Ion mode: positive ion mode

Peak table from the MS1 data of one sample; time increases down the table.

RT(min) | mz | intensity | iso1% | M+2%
16.36 | 626.554 | 8.2e1 | - | -
16.36 | 535.502 | 8.1e1 | - | -
16.36 | 146.983 | 7.0e1 | - | -
16.36 | 467.429 | 7.0e1 | - | -
16.36 | 497.471 | 6.9e1 | - | -
16.36 | 969.679 | 6.5e1 | 70 | -
16.36 | 149.025 | 6.0e1 | - | -
16.36 | 715.602 | 5.7e1 | - | -
16.36 | 434.372 | 5.5e1 | - | -
16.36 | 660.498 | 4.8e1 | - | -
16.36 | 740.613 | 3.4e1 | - | -
16.37 | 527.432 | 1.1e2 | - | -
16.37 | 618.592 | 1.0e2 | - | -
16.37 | 523.491 | 1.0e2 | - | -
16.37 | 520.479 | 9.6e1 | - | -
16.37 | 565.544 | 9.2e1 | - | -
16.37 | 477.412 | 9.2e1 | - | -
16.37 | 449.385 | 8.5e1 | - | -
16.37 | 611.543 | 7.5e1 | - | -
16.37 | 671.581 | 6.5e1 | - | -
16.37 | 644.618 | 6.4e1 | - | -
16.37 | 368.315 | 6.4e1 | - | -
16.37 | 217.105 | 6.3e1 | - | -
16.37 | 644.498 | 5.9e1 | - | -
16.37 | 511.500 | 5.5e1 | - | -
16.37 | 470.456 | 5.3e1 | - | -
16.37 | 389.288 | 5.1e1 | - | -
16.37 | 690.698 | 5.0e1 | - | -
16.37 | 726.628 | 4.7e1 | - | -
16.37 | 985.647 | 3.4e1 | - | -
16.37 | 223.993 | 3.3e1 | - | -
16.38 | 920.702 | 1.2e2 | - | -
16.38 | 560.514 | 1.0e2 | - | -
16.38 | 505.440 | 1.0e2 | - | -
16.38 | 582.590 | 1.0e2 | - | -
16.38 | 925.654 | 1.0e2 | 65 | -
16.38 | 615.499 | 9.9e1 | - | -
16.38 | 480.431 | 9.7e1 | - | -
16.38 | 656.567 | 9.2e1 | - | -
16.38 | 443.341 | 8.5e1 | - | -
16.38 | 453.404 | 8.1e1 | - | -
16.38 | 422.368 | 8.0e1 | - | -
16.38 | 446.348 | 6.1e1 | - | -
16.38 | 610.636 | 5.9e1 | - | -
16.38 | 460.386 | 5.7e1 | - | -
16.38 | 565.445 | 4.8e1 | - | -
16.38 | 103.957 | 3.9e1 | - | -
16.38 | 683.577 | 3.9e1 | - | -
16.39 | 534.497 | 1.2e2 | - | -
16.39 | 920.692 | 1.1e2 | 57 | -
16.39 | 455.389 | 1.1e2 | - | -
16.39 | 447.359 | 1.0e2 | - | -
16.39 | 450.403 | 9.9e1 | - | -
16.39 | 588.544 | 9.6e1 | - | -
16.39 | 469.368 | 9.0e1 | - | -
16.39 | 501.403 | 8.1e1 | - | -
16.39 | 461.383 | 7.7e1 | - | -
16.39 | 703.558 | 6.8e1 | - | -
16.39 | 569.468 | 6.8e1 | - | -
16.39 | 746.561 | 6.7e1 | - | -
16.39 | 554.448 | 6.5e1 | - | -
16.39 | 674.515 | 6.4e1 | - | -
16.39 | 712.620 | 6.0e1 | - | -
16.39 | 381.326 | 5.4e1 | - | -
16.39 | 409.359 | 5.1e1 | - | -
16.39 | 878.668 | 4.5e1 | - | -
16.40 | 599.503 | 7.2e1 | - | -
16.40 | 426.392 | 6.9e1 | - | -
16.40 | 367.311 | 6.7e1 | - | -
16.40 | 644.606 | 6.7e1 | - | -
16.40 | 525.415 | 4.7e1 | - | -
16.40 | 927.674 | 4.4e1 | - | -
16.40 | 555.569 | 3.7e1 | - | -
16.40 | 685.540 | 1.0e2 | - | -
16.40 | 510.499 | 1.0e2 | - | -
16.40 | 585.492 | 8.6e1 | - | -
16.40 | 489.417 | 7.4e1 | - | -
16.40 | 407.340 | 5.3e1 | - | -
16.40 | 511.398 | 5.0e1 | - | -
16.41 | 554.555 | 9.7e1 | - | -
16.41 | 451.396 | 9.3e1 | - | -
16.41 | 584.492 | 9.1e1 | - | -
16.41 | 367.306 | 7.4e1 | - | -
16.41 | 439.390 | 7.3e1 | - | -
16.42 | 604.579 | 1.1e2 | - | -
16.42 | 477.404 | 1.0e2 | - | -
16.42 | 684.585 | 9.8e1 | - | -
16.42 | 429.324 | 6.2e1 | - | -
16.42 | 433.354 | 5.6e1 | - | -
16.42 | 486.388 | 5.5e1 | - | -
16.42 | 420.358 | 5.4e1 | - | -
16.42 | 672.638 | 4.9e1 | - | -
16.42 | 384.355 | 4.1e1 | - | -
16.42 | 365.287 | 3.8e1 | - | -
16.43 | 463.394 | 9.3e1 | - | -
16.43 | 476.403 | 6.8e1 | - | -
16.43 | 846.648 | 6.5e1 | - | -
16.43 | 583.496 | 6.4e1 | - | -
16.43 | 621.614 | 6.2e1 | - | -
16.43 | 834.636 | 6.2e1 | - | -
16.43 | 890.683 | 6.0e1 | 63 | -
16.43 | 460.376 | 5.7e1 | - | -
16.43 | 554.439 | 5.6e1 | - | -
16.43 | 369.323 | 3.8e1 | - | -
16.43 | 413.274 | 3.7e1 | - | -
16.43 | 748.603 | 3.5e1 | - | -
16.43 | 251.187 | 3.4e1 | - | -
16.43 | 383.344 | 3.1e1 | - | -
16.44 | 601.506 | 1.1e2 | - | -
16.44 | 475.398 | 9.4e1 | - | -
16.44 | 607.579 | 9.1e1 | - | -
16.44 | 512.517 | 8.2e1 | - | -
16.44 | 513.415 | 7.9e1 | - | -
16.44 | 495.457 | 7.6e1 | - | -
16.44 | 581.571 | 6.7e1 | - | -
16.44 | 660.650 | 6.6e1 | - | -
16.44 | 474.396 | 5.0e1 | - | -
16.45 | 603.531 | 1.1e2 | - | -
16.45 | 612.526 | 9.5e1 | - | -
16.45 | 448.385 | 7.7e1 | - | -
16.45 | 421.350 | 7.4e1 | - | -
16.45 | 676.661 | 7.0e1 | - | -
16.45 | 553.553 | 5.6e1 | - | -
16.45 | 630.477 | 5.4e1 | - | -
16.45 | 742.607 | 5.3e1 | - | -
16.45 | 610.524 | 4.7e1 | - | -
16.45 | 505.330 | 3.0e1 | - | -
16.46 | 485.389 | 1.1e2 | - | -
16.46 | 524.518 | 1.1e2 | - | -
16.46 | 436.391 | 9.3e1 | - | -
16.46 | 531.458 | 8.9e1 | - | -
16.46 | 422.373 | 8.6e1 | - | -
16.46 | 558.478 | 8.2e1 | - | -
16.46 | 846.659 | 7.4e1 | 68 | -
16.46 | 567.465 | 5.6e1 | - | -
16.46 | 638.662 | 5.3e1 | - | -
16.46 | 182.966 | 3.4e1 | - | -
16.46 | 589.521 | 9.1e1 | - | -
16.46 | 494.464 | 7.8e1 | - | -
16.46 | 394.345 | 7.5e1 | - | -
16.46 | 569.472 | 7.2e1 | - | -
16.46 | 540.554 | 7.2e1 | - | -
16.46 | 660.506 | 6.1e1 | - | -
16.46 | 103.959 | 5.1e1 | - | -
16.46 | 403.306 | 3.9e1 | - | -
16.46 | 406.339 | 3.5e1 | - | -
16.46 | 458.360 | 3.4e1 | - | -
16.46 | 338.343 | 2.8e1 | - | -
16.47 | 517.431 | 9.8e1 | - | -
16.47 | 547.484 | 8.9e1 | - | -
16.47 | 507.462 | 8.6e1 | - | -
16.47 | 495.450 | 8.4e1 | - | -
16.47 | 853.572 | 7.9e1 | 45 | -
16.47 | 670.587 | 7.9e1 | - | -
16.47 | 730.465 | 7.9e1 | - | -
16.47 | 686.541 | 7.5e1 | - | -
16.47 | 518.460 | 6.9e1 | - | -
16.47 | 368.310 | 5.5e1 | - | -
16.47 | 735.446 | 4.8e1 | - | -
16.48 | 487.385 | 9.9e1 | - | -
16.48 | 480.438 | 9.8e1 | - | -
16.48 | 698.601 | 8.2e1 | - | -
16.48 | 636.638 | 8.2e1 | - | -
16.48 | 593.576 | 7.9e1 | - | -
16.48 | 794.569 | 7.8e1 | - | -
16.48 | 662.662 | 7.5e1 | - | -
16.48 | 707.503 | 5.6e1 | - | -
16.48 | 426.400 | 5.3e1 | - | -
16.48 | 674.666 | 5.1e1 | - | -
16.48 | 354.294 | 5.1e1 | - | -
16.48 | 195.124 | 3.8e1 | - | -
16.48 | 102.075 | 3.6e1 | - | -
16.49 | 746.583 | 1.1e2 | - | -
16.49 | 582.599 | 9.9e1 | - | -
16.49 | 648.623 | 9.2e1 | - | -
16.49 | 616.577 | 8.5e1 | - | -
16.49 | 273.167 | 8.3e1 | - | -
16.49 | 539.527 | 8.2e1 | - | -
16.49 | 544.479 | 7.5e1 | - | -
16.49 | 809.554 | 7.5e1 | 47 | -
16.49 | 555.458 | 7.1e1 | - | -
16.49 | 628.578 | 6.2e1 | - | -
16.49 | 412.384 | 5.6e1 | - | -
16.49 | 427.386 | 5.2e1 | - | -
16.49 | 803.625 | 4.8e1 | - | -
16.49 | 349.295 | 4.8e1 | - | -
16.49 | 322.295 | 4.5e1 | - | -
16.49 | 672.650 | 4.4e1 | - | -
16.49 | 666.690 | 3.9e1 | - | -
16.49 | 142.100 | 3.1e1 | - | -
16.49 | 229.141 | 3.1e1 | - | -
16.50 | 802.633 | 8.4e1 | - | -
16.50 | 569.483 | 8.0e1 | - | -
16.50 | 630.588 | 7.8e1 | - | -
16.50 | 525.507 | 6.6e1 | - | -
16.50 | 809.542 | 5.9e1 | - | -
16.50 | 384.362 | 3.7e1 | - | -
16.51 | 554.563 | 1.1e2 | - | -
16.51 | 545.467 | 1.0e2 | - | -
16.51 | 622.613 | 1.0e2 | - | -
16.51 | 500.410 | 5.0e1 | - | -
16.51 | 484.498 | 3.2e1 | - | -
16.51 | 483.418 | 9.7e1 | - | -
16.51 | 520.488 | 9.6e1 | - | -
16.51 | 491.429 | 9.4e1 | - | -
16.51 | 466.423 | 9.4e1 | - | -
16.51 | 505.437 | 9.1e1 | - | -
16.51 | 758.597 | 8.2e1 | - | -
16.51 | 585.485 | 7.5e1 | - | -
16.51 | 596.612 | 7.2e1 | 56 | -
16.51 | 554.456 | 5.9e1 | - | -
16.51 | 313.234 | 5.1e1 | - | -
16.51 | 716.558 | 5.0e1 | - | -
16.51 | 704.711 | 3.3e1 | - | -
16.51 | 691.584 | 3.2e1 | - | -
16.52 | 531.431 | 1.1e2 | - | -
16.52 | 441.362 | 1.0e2 | - | -
16.52 | 506.462 | 8.8e1 | - | -
16.52 | 415.302 | 8.3e1 | - | -
16.52 | 660.637 | 7.2e1 | - | -
16.52 | 409.359 | 5.1e1 | - | -
16.52 | 689.543 | 4.9e1 | - | -
16.52 | 766.524 | 3.9e1 | - | -
16.52 | 413.278 | 3.8e1 | - | -
16.53 | 556.459 | 1.1e2 | - | -
16.53 | 659.535 | 9.5e1 | - | -
16.53 | 479.431 | 8.8e1 | - | -
16.53 | 394.344 | 8.5e1 | - | -
16.53 | 443.334 | 8.1e1 | - | -
16.53 | 747.583 | 6.2e1 | - | -
16.53 | 488.402 | 5.5e1 | - | -
16.53 | 676.675 | 4.4e1 | - | -
16.53 | 555.556 | 4.0e1 | - | -
16.53 | 112.017 | 3.5e1 | - | -
16.53 | 358.267 | 3.2e1 | - | -
16.54 | 524.511 | 1.1e2 | - | -
16.54 | 568.583 | 9.4e1 | - | -
16.54 | 588.544 | 9.1e1 | - | -
16.54 | 503.422 | 8.5e1 | - | -
16.54 | 698.611 | 7.7e1 | - | -
16.54 | 411.364 | 7.3e1 | - | -
16.54 | 368.316 | 6.1e1 | - | -
16.54 | 429.309 | 5.1e1 | - | -
16.54 | 683.578 | 5.1e1 | - | -
16.54 | 708.515 | 4.8e1 | - | -
16.54 | 398.364 | 4.6e1 | - | -
16.54 | 369.314 | 4.6e1 | - | -
16.54 | 284.296 | 3.7e1 | - | -
16.55 | 538.521 | 1.2e2 | - | -
16.55 | 571.473 | 1.1e2 | - | -
16.55 | 610.595 | 1.0e2 | - | -
16.55 | 646.607 | 9.4e1 | - | -
16.55 | 532.471 | 7.8e1 | - | -
16.55 | 399.303 | 5.9e1 | - | -
16.55 | 652.675 | 5.2e1 | - | -
16.55 | 711.596 | 4.6e1 | - | -
16.55 | 402.292 | 4.6e1 | - | -
16.55 | 761.594 | 4.1e1 | - | -
16.56 | 522.494 | 1.0e2 | - | -
16.56 | 546.492 | 8.8e1 | - | -
16.56 | 671.560 | 8.5e1 | - | -
16.56 | 640.565 | 7.7e1 | - | -
16.56 | 721.496 | 6.5e1 | - | -
16.56 | 881.631 | 3.1e1 | - | -
16.57 | 619.575 | 8.8e1 | - | -
16.57 | 437.385 | 8.1e1 | - | -
16.57 | 643.556 | 7.5e1 | - | -
16.57 | 469.303 | 7.1e1 | - | -
16.57 | 421.356 | 6.8e1 | - | -
16.57 | 446.333 | 5.2e1 | - | -
16.57 | 688.668 | 4.8e1 | - | -
16.57 | 601.508 | 1.1e2 | - | -
16.57 | 541.446 | 7.8e1 | - | -
16.57 | 584.498 | 7.8e1 | - | -
16.57 | 558.490 | 7.7e1 | - | -
16.57 | 544.469 | 7.6e1 | - | -
16.57 | 793.590 | 5.8e1 | - | -
16.57 | 716.567 | 5.6e1 | - | -
16.57 | 677.465 | 5.6e1 | - | -
16.57 | 497.482 | 5.1e1 | - | -
16.57 | 434.375 | 5.0e1 | - | -
16.58 | 527.435 | 1.1e2 | - | -
16.58 | 631.540 | 9.8e1 | - | -
16.58 | 520.474 | 9.4e1 | - | -
16.58 | 540.549 | 7.3e1 | - | -
16.58 | 595.503 | 6.6e1 | - | -
16.58 | 474.392 | 6.4e1 | - | -
16.58 | 553.552 | 6.1e1 | - | -
16.58 | 382.338 | 5.0e1 | - | -
16.58 | 369.308 | 4.6e1 | - | -
16.58 | 406.343 | 4.5e1 | - | -
16.58 | 427.394 | 4.0e1 | - | -
16.58 | 784.637 | 3.3e1 | - | -
16.58 | 834.630 | 3.0e1 | - | -
16.59 | 672.573 | 1.0e2 | - | -
16.59 | 634.617 | 1.0e2 | - | -
16.59 | 684.581 | 9.0e1 | - | -
16.59 | 648.632 | 9.0e1 | - | -
16.59 | 650.649 | 8.4e1 | - | -
16.59 | 451.396 | 8.0e1 | - | -
16.59 | 547.488 | 8.0e1 | - | -
16.59 | 565.471 | 6.0e1 | - | -
16.59 | 681.571 | 5.5e1 | - | -
16.59 | 471.362 | 5.3e1 | - | -
16.59 | 677.666 | 4.3e1 | - | -
16.59 | 725.606 | 4.3e1 | - | -
16.59 | 416.309 | 3.1e1 | - | -
16.60 | 452.404 | 1.1e2 | - | -
16.60 | 563.514 | 1.1e2 | - | -
16.60 | 479.421 | 1.0e2 | - | -
16.60 | 735.464 | 1.0e2 | 56 | -
16.60 | 537.509 | 8.7e1 | - | -
16.60 | 629.531 | 8.6e1 | - | -
16.60 | 627.529 | 8.6e1 | - | -
16.60 | 490.425 | 7.9e1 | - | -
16.60 | 439.394 | 7.2e1 | - | -
16.60 | 712.609 | 6.2e1 | - | -
16.60 | 728.595 | 6.0e1 | - | -
16.60 | 444.345 | 4.4e1 | - | -
16.61 | 591.546 | 1.0e2 | - | -
16.61 | 461.380 | 8.7e1 | - | -
16.61 | 492.443 | 8.7e1 | - | -
16.61 | 491.429 | 8.3e1 | - | -
16.61 | 476.413 | 7.2e1 | - | -
16.61 | 641.545 | 7.1e1 | - | -
16.61 | 518.456 | 6.6e1 | - | -
16.61 | 707.514 | 6.0e1 | - | -
16.61 | 383.332 | 3.0e1 | - | -
16.62 | 455.383 | 1.0e2 | - | -
16.62 | 453.407 | 7.4e1 | - | -
16.62 | 575.441 | 7.4e1 | - | -
16.62 | 628.507 | 6.6e1 | - | -
16.62 | 618.464 | 6.4e1 | - | -
16.62 | 429.319 | 6.2e1 | - | -
16.62 | 371.277 | 5.6e1 | - | -
16.62 | 804.623 | 4.3e1 | - | -
16.62 | 365.287 | 3.7e1 | - | -
16.62 | 470.468 | 3.3e1 | - | -
16.62 | 543.442 | 9.1e1 | - | -
16.62 | 565.547 | 7.2e1 | - | -
16.62 | 389.280 | 4.7e1 | - | -
16.62 | 403.300 | 4.6e1 | - | -
16.62 | 876.676 | 3.1e1 | - | -
16.63 | 557.460 | 1.2e2 | - | -
16.63 | 523.490 | 1.0e2 | - | -
16.63 | 403.309 | 4.5e1 | - | -
16.64 | 464.416 | 9.2e1 | - | -
16.64 | 530.442 | 8.3e1 | - | -
16.64 | 425.377 | 7.9e1 | - | -
16.64 | 788.621 | 6.6e1 | - | -
16.64 | 619.593 | 5.9e1 | - | -
16.64 | 596.503 | 5.8e1 | - | -
16.64 | 669.553 | 5.4e1 | - | -
16.64 | 420.361 | 5.0e1 | - | -
16.64 | 712.624 | 4.6e1 | - | -
16.64 | 336.297 | 4.4e1 | - | -
16.64 | 369.315 | 4.3e1 | - | -
16.65 | 551.519 | 9.9e1 | - | -
16.65 | 465.406 | 9.3e1 | - | -
16.65 | 585.498 | 7.4e1 | - | -
16.65 | 742.621 | 6.3e1 | - | -
16.65 | 498.500 | 5.5e1 | - | -
16.65 | 697.598 | 5.3e1 | - | -
16.66 | 450.403 | 1.1e2 | - | -
16.66 | 522.499 | 1.1e2 | - | -
16.66 | 481.436 | 1.1e2 | - | -
16.66 | 583.493 | 9.1e1 | - | -
16.66 | 448.388 | 5.7e1 | - | -
16.66 | 652.671 | 5.6e1 | - | -
16.66 | 760.584 | 5.4e1 | - | -
16.66 | 511.498 | 4.7e1 | - | -
16.66 | 322.296 | 4.6e1 | - | -
16.67 | 554.553 | 1.1e2 | - | -
16.67 | 493.443 | 1.1e2 | - | -
16.67 | 495.453 | 1.0e2 | - | -
16.67 | 459.354 | 8.5e1 | - | -
16.67 | 513.412 | 8.1e1 | - | -
16.67 | 582.602 | 7.5e1 | - | -
16.67 | 421.349 | 6.9e1 | - | -
16.67 | 504.442 | 6.8e1 | - | -
16.67 | 625.523 | 6.6e1 | - | -
16.67 | 433.346 | 5.2e1 | - | -
16.67 | 409.364 | 5.2e1 | - | -
16.67 | 772.615 | 4.2e1 | - | -
16.67 | 832.250 | 3.5e1 | - | -
16.68 | 449.383 | 9.1e1 | - | -
16.68 | 559.490 | 8.2e1 | - | -
16.68 | 506.464 | 8.1e1 | - | -
16.68 | 676.667 | 7.9e1 | - | -
16.68 | 609.522 | 6.9e1 | - | -
16.68 | 624.636 | 6.7e1 | - | -
16.68 | 488.400 | 6.5e1 | - | -
16.68 | 716.554 | 4.5e1 | - | -
16.68 | 691.532 | 3.1e1 | - | -
16.68 | 671.575 | 6.3e1 | - | -
16.68 | 533.370 | 6.1e1 | - | -
16.68 | 660.500 | 5.1e1 | - | -
16.69 | 487.377 | 9.3e1 | - | -
16.69 | 499.399 | 9.0e1 | - | -
16.69 | 420.369 | 4.7e1 | - | -
